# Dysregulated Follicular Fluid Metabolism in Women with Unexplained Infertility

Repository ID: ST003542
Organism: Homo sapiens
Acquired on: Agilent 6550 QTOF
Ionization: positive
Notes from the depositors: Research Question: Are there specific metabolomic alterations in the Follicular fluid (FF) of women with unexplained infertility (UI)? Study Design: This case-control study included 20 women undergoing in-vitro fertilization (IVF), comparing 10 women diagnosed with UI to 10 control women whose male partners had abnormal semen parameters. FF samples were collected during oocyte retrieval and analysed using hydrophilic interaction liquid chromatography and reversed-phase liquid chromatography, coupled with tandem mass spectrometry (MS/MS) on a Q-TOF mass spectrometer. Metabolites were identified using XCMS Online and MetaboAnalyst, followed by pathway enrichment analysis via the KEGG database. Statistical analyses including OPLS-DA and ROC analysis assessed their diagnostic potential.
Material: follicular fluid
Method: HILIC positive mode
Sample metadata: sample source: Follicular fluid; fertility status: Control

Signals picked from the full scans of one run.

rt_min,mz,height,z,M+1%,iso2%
12.51,140.0684,1.5e3,-,-,-
12.51,237.0837,1.2e3,-,-,-
12.51,142.0490,9.9e2,-,-,-
12.51,101.0944,9.9e2,-,-,-
12.56,304.1474,8.0e3,-,-,-
12.56,126.0535,5.9e3,-,-,-
12.56,306.1515,4.5e3,-,-,-
12.56,246.1039,2.8e3,-,-,-
12.56,229.0799,2.1e3,-,-,-
12.56,160.1308,1.4e3,-,-,-
12.56,127.0483,1.1e3,-,-,-
12.56,143.0627,1.0e3,-,-,-
12.65,120.0640,5.3e3,-,-,-
12.65,288.1405,1.7e3,-,-,-
12.65,108.0434,1.4e3,-,-,-
12.71,171.0749,2.8e3,-,-,-
12.81,200.0537,7.3e3,-,-,-
12.81,238.0691,7.3e3,-,-,-
12.81,170.0806,4.7e3,-,-,-
12.81,182.0426,4.3e3,-,-,-
12.81,256.1181,3.9e3,-,-,-
12.81,121.0651,2.1e3,-,-,-
12.81,180.1001,2.1e3,-,-,-
12.81,186.0734,1.4e3,-,-,-
12.81,124.1100,1.2e3,-,-,-
12.81,132.0750,1.2e3,-,-,-
12.86,256.0788,5.4e3,-,-,-
12.86,356.1308,5.4e3,-,-,-
12.86,314.0822,3.5e3,-,-,-
12.86,122.0258,2.4e3,-,-,-
12.86,148.0585,2.1e3,-,-,-
12.86,248.0578,1.9e3,-,-,-
12.86,261.1250,1.9e3,-,-,-
12.86,175.1159,1.7e3,-,-,-
12.86,146.0254,1.5e3,-,-,-
12.95,332.0358,6.8e3,-,-,-
12.95,126.0203,6.7e3,-,-,-
12.95,344.1293,3.3e3,-,-,-
12.95,276.0485,3.2e3,-,-,-
12.95,168.0301,2.8e3,-,-,-
12.95,252.0513,2.6e3,-,-,-
12.95,150.0254,2.5e3,-,-,-
12.95,451.9932,2.4e3,-,-,-
12.95,188.0347,2.0e3,-,-,-
12.95,325.9349,1.8e3,-,-,-
12.95,178.0239,1.8e3,-,-,-
12.95,565.9334,1.7e3,-,-,-
12.95,292.0557,1.5e3,-,-,-
12.95,307.0812,1.4e3,-,-,-
12.95,326.1228,1.3e3,-,-,-
13.00,270.0617,6.3e3,-,-,-
13.00,378.1293,4.6e3,-,-,-
13.00,347.1400,3.2e3,-,-,-
13.00,138.0535,2.7e3,-,-,-
13.00,311.1949,2.2e3,-,-,-
13.00,230.1008,1.8e3,-,-,-
13.00,327.1559,1.8e3,-,-,-
13.00,290.0703,1.7e3,-,-,-
13.00,190.0303,1.5e3,-,-,-
13.09,324.1576,2.7e3,-,-,-
13.09,232.0782,2.3e3,-,-,-
13.15,268.1008,7.8e3,-,-,-
13.15,190.1049,4.9e3,-,-,-
13.15,286.1291,4.2e3,-,-,-
13.15,177.0832,3.8e3,-,-,-
13.15,318.1355,2.5e3,-,-,-
13.15,269.1127,2.0e3,-,-,-
13.15,148.0550,2.0e3,-,-,-
13.15,432.0912,1.2e3,-,-,-
13.15,174.1463,1.1e3,-,-,-
13.15,211.1485,9.3e2,-,-,-
13.24,206.1146,7.3e3,1,21,-
13.24,259.0902,5.3e3,-,-,-
13.24,539.2823,2.6e3,-,-,-
13.24,394.2004,2.6e3,-,-,-
13.24,260.0933,2.6e3,-,-,-
13.24,215.0996,2.1e3,-,-,-
13.24,495.2629,1.9e3,-,-,-
13.24,260.1086,1.8e3,-,-,-
13.24,307.1285,1.8e3,-,-,-
13.24,172.1502,1.6e3,-,-,-
13.24,229.0966,1.5e3,-,-,-
13.24,276.9695,1.3e3,-,-,-
13.30,266.1030,6.9e3,-,-,-
13.30,315.0243,6.6e3,-,-,-
13.30,439.2180,6.3e3,-,-,-
13.30,348.1551,4.8e3,-,-,-
13.30,426.2198,4.7e3,1,32,-
13.30,261.1051,4.5e3,-,-,-
13.30,254.1027,4.0e3,-,-,-
13.30,203.0641,3.2e3,-,-,-
13.30,309.0944,2.7e3,-,-,-
13.30,440.2388,2.5e3,-,-,-
13.30,335.0961,2.2e3,-,-,-
13.30,523.2859,2.1e3,-,-,-
13.30,537.3008,2.0e3,-,-,-
13.30,148.1107,1.9e3,-,-,-
13.30,454.2635,1.8e3,-,-,-
13.30,448.2559,1.7e3,-,-,-
13.30,273.0877,1.7e3,-,-,-
13.30,303.1345,1.6e3,-,-,-
13.30,333.1801,1.6e3,-,-,-
13.30,551.2812,1.6e3,-,-,-
13.30,377.2214,1.6e3,-,-,-
13.30,401.1815,1.5e3,-,-,-
13.30,251.0736,1.5e3,-,-,-
13.30,292.0597,1.4e3,-,-,-
13.30,535.2860,1.4e3,-,-,-
13.30,474.2332,1.3e3,-,-,-
13.30,483.2613,1.2e3,-,-,-
13.30,411.1069,1.2e3,-,-,-
13.30,477.2522,1.2e3,-,-,-
13.30,496.3344,1.2e3,-,-,-
13.30,361.1564,1.1e3,-,-,-
13.30,463.2348,1.1e3,-,-,-
13.30,227.1177,1.1e3,-,-,-
13.30,422.2386,1.0e3,-,-,-
13.39,332.8818,7.9e3,-,-,-
13.39,322.1758,7.6e3,-,-,-
13.39,346.1401,7.4e3,-,-,-
13.39,262.0701,6.8e3,-,-,-
13.39,409.2075,5.8e3,1,27,-
13.39,310.9731,5.5e3,-,-,-
13.39,437.2024,5.4e3,1,29,-
13.39,132.1003,4.2e3,-,-,-
13.39,361.0946,3.9e3,-,-,-
13.39,334.1326,3.6e3,-,-,-
13.39,480.2444,3.6e3,1,41,-
13.39,496.2416,3.5e3,-,-,-
13.39,455.1149,3.2e3,-,-,-
13.39,390.9228,2.9e3,-,-,-
13.39,598.9576,2.4e3,-,-,-
13.39,417.1758,2.1e3,-,-,-
13.39,327.1710,2.1e3,-,-,-
13.39,453.2398,2.1e3,-,-,-
13.39,508.2751,2.0e3,-,-,-
13.39,231.0945,1.9e3,-,-,-
13.39,233.0813,1.9e3,-,-,-
13.39,275.0320,1.9e3,-,-,-
13.39,363.2028,1.8e3,-,-,-
13.39,497.2570,1.7e3,-,-,-
13.39,267.1224,1.6e3,-,-,-
13.39,187.0754,1.6e3,-,-,-
13.39,432.1480,1.6e3,-,-,-
13.39,310.1811,1.6e3,-,-,-
13.39,383.2299,1.5e3,-,-,-
13.39,508.2399,1.5e3,-,-,-
13.39,547.2860,1.5e3,-,-,-
13.39,231.0779,1.4e3,-,-,-
13.39,490.2281,1.4e3,-,-,-
13.39,449.2396,1.3e3,-,-,-
13.39,611.2826,1.3e3,-,-,-
13.39,195.0570,1.3e3,-,-,-
13.39,504.2440,1.3e3,-,-,-
13.39,363.1725,1.2e3,-,-,-
13.39,567.2758,1.2e3,-,-,-
13.39,462.2680,1.2e3,-,-,-
13.39,404.1441,1.2e3,-,-,-
13.39,467.2621,1.1e3,-,-,-
13.39,466.2317,1.0e3,-,-,-
13.45,468.2446,4.7e3,1,34,-
13.45,257.0215,4.5e3,-,-,-
13.45,451.2192,4.4e3,-,-,-
13.45,169.0336,4.0e3,-,-,-
13.45,338.1679,3.7e3,-,-,-
13.45,244.1155,3.2e3,-,-,-
13.45,406.1521,2.9e3,-,-,-
13.45,398.2073,2.6e3,-,-,-
13.45,255.1370,2.5e3,-,-,-
13.45,510.2549,2.5e3,-,-,-
13.45,407.2262,2.4e3,-,-,-
13.45,308.1302,2.2e3,-,-,-
13.45,335.1231,1.9e3,-,-,-
13.45,193.0519,1.9e3,-,-,-
13.45,395.1947,1.8e3,-,-,-
13.45,553.2966,1.8e3,-,-,-
13.45,340.1501,1.7e3,-,-,-
13.45,409.2417,1.6e3,-,-,-
13.45,511.2833,1.6e3,-,-,-
13.45,194.0817,1.6e3,-,-,-
13.45,378.1649,1.6e3,-,-,-
13.45,200.0706,1.5e3,-,-,-
13.45,431.1909,1.5e3,-,-,-
13.45,525.3002,1.4e3,-,-,-
13.45,533.2699,1.3e3,-,-,-
13.45,145.0299,1.1e3,-,-,-
13.45,305.1137,1.1e3,-,-,-
13.45,519.2924,1.1e3,-,-,-
13.53,188.0901,7.9e3,-,-,-
13.53,494.2596,6.6e3,-,-,-
13.53,340.1208,6.2e3,-,-,-
13.53,308.0879,5.8e3,-,-,-
13.53,391.1672,5.7e3,-,-,-
13.53,270.0978,5.0e3,-,-,-
13.53,330.1450,4.6e3,1,30,-
13.53,308.1611,4.4e3,-,-,-
13.53,344.1645,2.8e3,-,-,-
13.53,565.2964,2.4e3,-,-,-
13.53,369.2104,2.3e3,-,-,-
13.53,146.0797,1.9e3,-,-,-
13.53,465.2365,1.8e3,-,-,-
13.53,313.1398,1.5e3,-,-,-
13.53,220.1142,1.5e3,-,-,-
13.53,349.1562,1.5e3,-,-,-
13.53,434.2394,1.4e3,-,-,-
13.53,522.2566,1.4e3,-,-,-
13.53,138.0258,1.4e3,-,-,-
13.53,436.2227,1.3e3,-,-,-
13.53,293.0435,1.2e3,-,-,-
13.53,436.2527,1.2e3,-,-,-
13.59,289.1189,7.5e3,-,-,-
13.59,264.0516,3.5e3,-,-,-
13.59,287.1217,2.6e3,-,-,-
13.59,310.1366,2.1e3,-,-,-
13.59,341.1334,2.0e3,-,-,-
13.59,256.0908,1.9e3,-,-,-
13.59,384.1119,1.8e3,-,-,-
13.59,324.1919,1.6e3,-,-,-
13.59,357.1652,1.6e3,-,-,-
13.59,478.2621,1.6e3,-,-,-
13.59,339.1567,1.6e3,-,-,-
13.59,201.0940,1.4e3,-,-,-
13.59,141.0351,1.3e3,-,-,-
13.59,420.1931,1.2e3,-,-,-
13.59,243.1050,1.1e3,-,-,-
13.59,171.0516,1.0e3,-,-,-
13.69,304.1473,7.9e3,1,23,-
13.69,248.1106,6.7e3,-,-,-
13.69,391.0541,4.8e3,-,-,-
13.69,407.0198,2.5e3,-,-,-
13.69,462.1891,1.9e3,-,-,-
13.69,451.2509,1.6e3,-,-,-
13.69,396.2164,1.3e3,-,-,-
13.75,413.1380,4.3e3,-,-,-
13.75,400.1412,2.9e3,-,-,-
13.75,242.1009,2.8e3,-,-,-
13.75,150.0567,2.5e3,-,-,-
13.75,295.1640,2.3e3,-,-,-
13.75,142.0855,1.6e3,-,-,-
13.75,141.1006,1.6e3,-,-,-
13.75,307.0827,1.5e3,-,-,-
13.75,213.0661,1.2e3,-,-,-
13.75,436.0863,1.2e3,-,-,-
13.82,276.1110,6.9e3,-,-,-
13.82,166.0843,5.7e3,-,-,-
13.82,294.1136,4.1e3,-,-,-
13.82,281.0972,3.7e3,-,-,-
13.82,434.1352,3.6e3,-,-,-
13.82,136.0597,2.7e3,-,-,-
13.82,132.0638,1.7e3,-,-,-
13.82,434.2090,1.1e3,-,-,-
13.82,193.0849,9.7e2,-,-,-
13.88,120.0791,4.2e3,-,-,-
13.88,438.2386,1.7e3,-,-,-
13.88,225.1318,1.2e3,-,-,-
13.98,257.1111,2.8e3,-,-,-
13.98,232.0806,2.1e3,-,-,-
13.98,278.1014,1.8e3,-,-,-
13.98,113.0337,1.6e3,-,-,-
13.98,354.0779,1.5e3,-,-,-
13.98,714.7304,1.4e3,-,-,-
13.98,370.1843,1.3e3,-,-,-
13.98,496.2707,1.2e3,-,-,-
13.98,518.7860,1.0e3,-,-,-
14.04,290.1304,5.9e3,-,-,-
14.04,252.1054,5.7e3,-,-,-
14.04,333.0838,3.3e3,-,-,-
14.04,238.1064,2.3e3,-,-,-
14.04,381.2169,1.3e3,-,-,-
14.04,172.0955,1.1e3,-,-,-
14.13,121.0350,2.7e3,-,-,-
14.13,338.8860,2.2e3,-,-,-
14.13,494.7950,1.5e3,-,-,-
14.13,216.1311,1.5e3,-,-,-
14.13,670.7687,1.3e3,-,-,-
14.13,176.9600,1.2e3,-,-,-
14.13,124.1102,1.1e3,-,-,-
14.13,412.9019,9.8e2,-,-,-
14.20,137.0813,3.8e3,-,-,-
14.20,104.0691,2.0e3,-,-,-
14.20,440.2343,1.7e3,-,-,-
14.20,347.1443,1.3e3,-,-,-
14.20,138.0899,1.3e3,-,-,-
14.29,233.1108,3.9e3,-,-,-
14.29,178.0626,3.0e3,-,-,-
14.29,267.1301,2.5e3,-,-,-
14.29,368.1526,1.9e3,-,-,-
14.29,169.0949,1.7e3,-,-,-
14.29,108.0790,1.3e3,-,-,-
14.29,183.1102,1.3e3,-,-,-
14.29,186.0728,9.8e2,-,-,-
14.29,217.1336,9.7e2,-,-,-
14.35,244.0907,7.6e3,-,-,-
14.35,216.0848,3.7e3,-,-,-
14.35,198.0743,3.1e3,-,-,-
14.35,228.0862,2.3e3,-,-,-
14.35,142.0483,2.3e3,-,-,-
14.35,210.0753,2.2e3,-,-,-
14.35,174.0807,1.9e3,-,-,-
14.35,692.7491,1.6e3,-,-,-
14.35,149.0681,1.5e3,-,-,-
14.35,136.0388,1.4e3,-,-,-
14.43,226.0697,6.7e3,-,-,-
14.43,246.0940,6.0e3,-,-,-
14.43,144.9800,5.3e3,-,-,-
14.43,258.1068,3.1e3,-,-,-
14.43,208.0597,2.1e3,-,-,-
14.43,256.0797,2.0e3,-,-,-
14.43,173.0896,1.6e3,-,-,-
14.43,127.0488,1.4e3,-,-,-
14.43,118.0637,1.4e3,-,-,-
14.43,197.1321,9.5e2,-,-,-
14.43,722.7155,8.7e2,-,-,-
14.49,280.1015,3.5e3,-,-,-
14.49,146.9783,3.4e3,-,-,-
14.49,101.0702,2.6e3,-,-,-
14.49,472.1617,2.1e3,-,-,-
14.49,408.1966,1.7e3,-,-,-
14.49,224.0902,1.4e3,-,-,-
14.49,248.1092,1.3e3,-,-,-
14.49,293.1846,1.2e3,-,-,-
14.49,174.1466,1.2e3,-,-,-
14.49,242.1235,1.1e3,-,-,-
14.57,259.0914,7.6e3,-,-,-
14.57,249.1054,7.3e3,-,-,-
14.57,202.0692,4.0e3,-,-,-
14.57,305.1438,3.8e3,-,-,-
14.57,241.0805,2.6e3,-,-,-
14.57,242.0638,2.6e3,-,-,-
14.57,157.0591,2.4e3,-,-,-
14.57,168.0659,2.0e3,-,-,-
14.57,231.0942,1.9e3,-,-,-
14.57,127.0715,1.8e3,-,-,-
14.57,320.0807,1.6e3,-,-,-
14.62,291.0661,4.6e3,-,-,-
14.62,298.0989,3.1e3,-,-,-
14.62,262.0892,2.6e3,-,-,-
14.62,482.8025,2.6e3,-,-,-
14.62,105.9522,1.5e3,-,-,-
14.62,469.2465,1.3e3,-,-,-
14.62,600.7851,1.2e3,-,-,-
14.62,251.0728,1.1e3,-,-,-
14.62,447.2243,1.1e3,-,-,-
14.62,345.1631,1.1e3,-,-,-
14.72,309.1390,5.8e3,-,-,-
14.72,358.8725,1.8e3,-,-,-
14.72,381.9573,1.7e3,-,-,-
14.72,298.1778,1.5e3,-,-,-
14.72,438.2673,9.4e2,-,-,-
14.77,131.0316,3.1e3,-,-,-
14.77,440.2385,1.7e3,-,-,-
14.77,497.2567,9.1e2,-,-,-
14.77,295.2015,8.8e2,-,-,-
14.87,397.1422,3.9e3,-,-,-
14.87,306.1151,2.4e3,-,-,-
14.87,381.2118,1.5e3,-,-,-
14.87,171.0552,1.0e3,-,-,-
14.87,378.1663,9.1e2,-,-,-
14.87,506.2618,9.1e2,-,-,-
14.92,324.1254,2.3e3,-,-,-
14.92,436.8618,2.2e3,-,-,-
14.92,381.1492,2.0e3,-,-,-
14.92,143.0617,1.2e3,-,-,-
14.92,602.7596,9.9e2,-,-,-
14.92,468.9566,9.9e2,-,-,-
14.92,450.9466,9.6e2,-,-,-
14.92,422.2388,9.3e2,-,-,-
15.01,396.9270,1.8e3,-,-,-
15.01,129.9924,1.2e3,-,-,-
15.01,305.1492,1.2e3,-,-,-
15.01,190.0303,1.2e3,-,-,-
15.01,500.8051,1.0e3,-,-,-
15.01,242.1002,1.0e3,-,-,-
15.06,262.1001,4.5e3,-,-,-
15.06,188.0535,3.4e3,-,-,-
15.06,460.8220,2.8e3,-,-,-
15.06,106.0487,2.7e3,-,-,-
15.06,246.0772,1.6e3,-,-,-
15.06,440.2194,1.3e3,-,-,-
15.15,112.0455,4.6e3,-,-,-
15.15,152.0694,3.4e3,-,-,-
15.15,199.0712,2.5e3,-,-,-
15.15,255.1375,1.9e3,-,-,-
15.15,133.0601,1.8e3,-,-,-
15.15,306.0464,1.4e3,-,-,-
15.15,200.0715,1.4e3,-,-,-
15.15,708.7207,1.1e3,-,-,-
15.15,535.2851,9.9e2,-,-,-
15.15,348.0673,9.5e2,-,-,-
15.21,222.1099,7.4e3,1,15,-
15.21,145.0589,7.3e3,-,-,-
15.21,146.0572,1.6e3,-,-,-
15.21,340.1211,1.4e3,-,-,-
15.21,440.2468,1.3e3,-,-,-
15.21,107.0485,1.2e3,-,-,-
15.21,172.0574,1.2e3,-,-,-
15.21,566.7829,1.0e3,-,-,-
15.30,226.0794,4.3e3,-,-,-
15.30,323.1065,3.9e3,-,-,-
15.30,374.9456,1.8e3,-,-,-
